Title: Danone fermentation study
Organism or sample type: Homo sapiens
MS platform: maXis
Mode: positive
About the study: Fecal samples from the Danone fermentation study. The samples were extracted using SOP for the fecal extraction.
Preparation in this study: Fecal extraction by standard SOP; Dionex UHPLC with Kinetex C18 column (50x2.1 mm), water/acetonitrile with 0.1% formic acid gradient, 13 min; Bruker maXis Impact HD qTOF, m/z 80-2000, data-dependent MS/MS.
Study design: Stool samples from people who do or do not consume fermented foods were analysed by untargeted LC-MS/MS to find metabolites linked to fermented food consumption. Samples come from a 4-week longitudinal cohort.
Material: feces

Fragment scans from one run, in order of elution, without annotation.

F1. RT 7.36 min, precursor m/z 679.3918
strong (>30%): 101.071 337.100 365.134
medium (5-30%): 180.993 235.002 262.992 319.061 366.145 579.332 677.431

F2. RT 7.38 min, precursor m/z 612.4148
strong (>30%): 612.413
medium (5-30%): 186.126 393.352 575.319
weak (<5%): 117.089 187.111 191.085 337.109 609.333 609.919

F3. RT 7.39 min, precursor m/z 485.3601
strong (>30%): 483.381 485.359
weak (<5%): 138.094 167.149 284.275 288.161 392.816 482.286 482.378 483.283

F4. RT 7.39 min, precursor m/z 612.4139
strong (>30%): 612.412
weak (<5%): 99.078 117.089 175.133 200.947 215.143 300.123 337.102 609.331 609.390

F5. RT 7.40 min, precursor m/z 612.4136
strong (>30%): 612.415
weak (<5%): 117.090 175.131 233.172 244.162 575.853 601.419 608.857 609.338 609.927

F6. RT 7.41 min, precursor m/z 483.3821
strong (>30%): 483.377
medium (5-30%): 481.271 481.363
weak (<5%): 217.052 217.246 228.055 284.256 385.173 452.070 480.310

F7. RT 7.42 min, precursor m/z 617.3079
strong (>30%): 617.308
medium (5-30%): 179.066 269.134 315.096 389.171 561.247 613.434 613.916 614.418 615.452

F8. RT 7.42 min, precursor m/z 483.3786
strong (>30%): 483.378
medium (5-30%): 434.997 481.213 481.279 481.362
weak (<5%): 127.037 309.277 345.243 425.212 427.415

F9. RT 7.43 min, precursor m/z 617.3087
strong (>30%): 617.304
medium (5-30%): 269.137 315.094 613.916 614.426 615.391
weak (<5%): 259.035 543.223 561.239 615.433

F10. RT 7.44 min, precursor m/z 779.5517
strong (>30%): 779.553
medium (5-30%): 309.202 337.114 347.056 693.981 775.475 775.533 775.589 776.487 777.435

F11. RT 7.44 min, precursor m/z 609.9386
strong (>30%): 81.068 101.095 117.088 175.137 273.185 302.192 331.209 447.289 607.418 608.370

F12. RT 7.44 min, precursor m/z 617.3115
strong (>30%): 617.304
medium (5-30%): 177.026 269.140 315.093 389.170 613.413 613.918 615.440 615.482
weak (<5%): 615.408

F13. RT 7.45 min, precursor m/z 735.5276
strong (>30%): 735.521
medium (5-30%): 365.134 425.219 732.450 732.576
weak (<5%): 314.991 379.229 449.281 573.855 733.566

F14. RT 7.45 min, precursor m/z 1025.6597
strong (>30%): 1025.662
medium (5-30%): 87.046 157.098 979.639 979.681
weak (<5%): 248.858 456.199 950.393 1011.178 1021.711

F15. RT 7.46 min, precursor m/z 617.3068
strong (>30%): 617.309
medium (5-30%): 259.034 315.098 337.110 613.918 615.420
weak (<5%): 269.140 389.166 485.364 543.220

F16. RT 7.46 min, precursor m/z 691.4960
strong (>30%): 691.498
medium (5-30%): 430.911 685.941 689.365
weak (<5%): 341.190 633.318 688.372 688.435 688.479 689.439

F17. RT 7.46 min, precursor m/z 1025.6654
strong (>30%): 1025.661
medium (5-30%): 236.123 409.207 742.891 859.116 979.664 980.658 981.654 1021.695 1023.664

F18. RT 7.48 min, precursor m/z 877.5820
strong (>30%): 877.588
medium (5-30%): 200.956 309.278 365.136 551.861 565.325 873.523 874.504 875.513 875.589

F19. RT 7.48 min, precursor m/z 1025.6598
strong (>30%): 1025.660
medium (5-30%): 87.045 158.967 497.361 499.375 551.327 931.420 979.663 1021.605 1022.650

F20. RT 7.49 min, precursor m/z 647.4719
strong (>30%): 337.104 647.472
medium (5-30%): 338.109 641.406
weak (<5%): 251.127 337.017 337.068 644.404 645.374 645.434

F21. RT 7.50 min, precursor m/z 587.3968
strong (>30%): 86.097 279.064 323.083 331.173 337.103 411.361 429.377 543.242 552.597 585.372

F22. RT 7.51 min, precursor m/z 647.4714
strong (>30%): 337.105 647.467
medium (5-30%): 338.107 644.388 645.416
weak (<5%): 251.119 445.318 613.406 641.408 644.476

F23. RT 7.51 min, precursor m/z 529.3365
strong (>30%): 177.053 223.060 251.054 269.066 307.115 325.122 326.128 381.190 382.191
medium (5-30%): 178.058

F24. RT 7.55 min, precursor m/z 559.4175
strong (>30%): 559.420
medium (5-30%): 301.211 557.394
weak (<5%): 207.140 266.148 286.025 302.210 515.320 553.359 556.391

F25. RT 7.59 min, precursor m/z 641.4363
strong (>30%): 641.435
weak (<5%): 117.092 175.132 325.201 337.099 389.252 575.335 630.449 638.353 639.463

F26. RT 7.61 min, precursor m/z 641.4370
strong (>30%): 641.436
medium (5-30%): 325.195 337.105
weak (<5%): 117.090 175.131 273.186 338.110 638.961 639.414 639.464

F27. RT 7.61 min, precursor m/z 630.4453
strong (>30%): 81.031 117.092 186.122 215.145 244.163 291.220 327.229 619.399
medium (5-30%): 157.103 447.261

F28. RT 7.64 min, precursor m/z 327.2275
strong (>30%): 325.199 327.229
medium (5-30%): 121.100
weak (<5%): 137.129 284.263

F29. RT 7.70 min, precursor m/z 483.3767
strong (>30%): 483.378
medium (5-30%): 481.361
weak (<5%): 97.098 125.095 189.113 441.332 480.312 480.350

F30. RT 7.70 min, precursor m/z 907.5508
strong (>30%): 907.548
weak (<5%): 111.084 357.263 459.272 484.383 489.329 490.349 677.445 904.589 905.615

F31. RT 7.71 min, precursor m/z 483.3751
strong (>30%): 483.378
medium (5-30%): 481.364
weak (<5%): 95.079 125.092 171.100 189.113 227.131 480.355 481.162 481.313

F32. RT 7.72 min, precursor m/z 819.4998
strong (>30%): 819.497
weak (<5%): 217.201 401.284 415.180 444.260 445.308 643.386 802.580 817.006 817.548

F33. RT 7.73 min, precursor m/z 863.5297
strong (>30%): 863.525
medium (5-30%): 551.317
weak (<5%): 357.260 415.189 489.336 548.269 551.272 552.319 683.748 860.602

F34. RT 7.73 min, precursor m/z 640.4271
strong (>30%): 640.424
medium (5-30%): 81.029 95.084 187.131 325.191 337.101 338.112 637.417 638.409 638.895

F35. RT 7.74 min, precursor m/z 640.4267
strong (>30%): 640.428
medium (5-30%): 185.119 325.199 337.108 338.107 637.405 637.444 637.951 638.431
weak (<5%): 302.208

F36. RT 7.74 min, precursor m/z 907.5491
strong (>30%): 907.548
medium (5-30%): 401.286
weak (<5%): 195.102 226.958 357.265 445.318 463.211 903.535 903.635 904.638

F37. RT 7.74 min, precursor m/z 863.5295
strong (>30%): 863.524
medium (5-30%): 551.326
weak (<5%): 327.220 401.296 445.316 503.247 764.309 859.554 860.610 861.572

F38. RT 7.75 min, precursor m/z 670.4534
strong (>30%): 670.457
medium (5-30%): 325.196 365.132 667.412 667.453 667.508
weak (<5%): 117.096 463.198 667.895 668.502

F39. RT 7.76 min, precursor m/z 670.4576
strong (>30%): 670.455
medium (5-30%): 327.219 365.132 667.426 667.515 667.975 668.471 668.515
weak (<5%): 158.966 226.954

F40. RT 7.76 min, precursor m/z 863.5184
strong (>30%): 863.525
weak (<5%): 128.950 226.954 459.218 489.336 550.403 551.315 661.337 861.476 861.574

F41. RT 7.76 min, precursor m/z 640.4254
strong (>30%): 640.424
medium (5-30%): 81.031 325.193 337.111 365.147 571.401 572.412 621.417 637.398 637.884

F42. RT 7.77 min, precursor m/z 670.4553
strong (>30%): 670.458
medium (5-30%): 365.139 667.978
weak (<5%): 117.092 119.092 291.200 311.303 325.204 667.452 667.507

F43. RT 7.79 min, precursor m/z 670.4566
strong (>30%): 670.456
weak (<5%): 117.090 215.144 357.128 389.246 667.441 667.484 667.972 668.006 668.503

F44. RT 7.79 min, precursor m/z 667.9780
strong (>30%): 117.091 175.130 233.174 343.207 665.452 666.439
medium (5-30%): 273.184 430.290 447.292 667.975

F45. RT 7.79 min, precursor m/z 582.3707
strong (>30%): 87.043 582.365
medium (5-30%): 200.119 203.125 226.949 261.178 410.327 495.593 579.301 579.405

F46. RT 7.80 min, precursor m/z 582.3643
strong (>30%): 582.369
medium (5-30%): 81.032 87.043 158.963 203.130 229.139 559.362
weak (<5%): 412.377 560.387 579.415

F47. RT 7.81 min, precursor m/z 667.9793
strong (>30%): 117.091 186.124 215.144 291.229 325.196 365.137 659.470 665.428 666.445 667.982

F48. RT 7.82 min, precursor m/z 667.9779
strong (>30%): 117.091 175.130 186.125 233.171 244.163 291.219 311.292 357.263 665.444 667.975

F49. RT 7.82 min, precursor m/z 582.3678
strong (>30%): 582.369
medium (5-30%): 87.044 102.064 200.123 233.241 244.166 559.861 564.411 579.836 580.594

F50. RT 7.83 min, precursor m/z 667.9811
strong (>30%): 215.147 233.175 325.206 365.141 659.974 665.319 665.435 667.985
medium (5-30%): 387.229 666.466

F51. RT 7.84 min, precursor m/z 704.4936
strong (>30%): 365.137 540.472 542.442 543.445 670.468
medium (5-30%): 140.071 337.103 366.137 670.960 702.512

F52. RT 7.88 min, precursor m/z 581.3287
strong (>30%): 581.327
medium (5-30%): 87.045 203.128 267.177 269.031 337.110 338.108 367.234 485.323 578.411

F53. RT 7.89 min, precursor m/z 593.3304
strong (>30%): 593.331
medium (5-30%): 206.063 537.274 539.281 590.401 590.900 591.327 591.397 591.425
weak (<5%): 391.204

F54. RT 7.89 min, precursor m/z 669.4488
strong (>30%): 669.451
medium (5-30%): 365.132 407.201 666.466 667.389 667.458
weak (<5%): 244.166 359.761 389.249 667.500

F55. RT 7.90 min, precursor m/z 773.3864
strong (>30%): 769.485 771.482 773.387
medium (5-30%): 151.053 226.948 337.111 487.143 592.507 769.531 770.506

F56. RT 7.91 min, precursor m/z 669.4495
strong (>30%): 669.452
medium (5-30%): 115.074 365.139 407.213 666.434 666.973 667.440 667.500
weak (<5%): 326.197 358.268

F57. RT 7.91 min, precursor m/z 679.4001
strong (>30%): 337.106 365.138 677.416 679.402
medium (5-30%): 269.185 338.106 366.137 437.309 647.409 677.488

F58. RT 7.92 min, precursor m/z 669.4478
strong (>30%): 669.451
medium (5-30%): 365.134 666.434 666.977 667.389 667.435
weak (<5%): 157.122 243.154 272.182 666.749

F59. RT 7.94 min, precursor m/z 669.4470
strong (>30%): 669.448
medium (5-30%): 226.954 538.381 666.451 667.082 667.516
weak (<5%): 311.222 331.725 633.914 659.441

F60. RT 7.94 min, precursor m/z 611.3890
strong (>30%): 611.388
medium (5-30%): 81.036 87.046 155.103 200.955 234.135 386.280 588.383 608.877 609.372
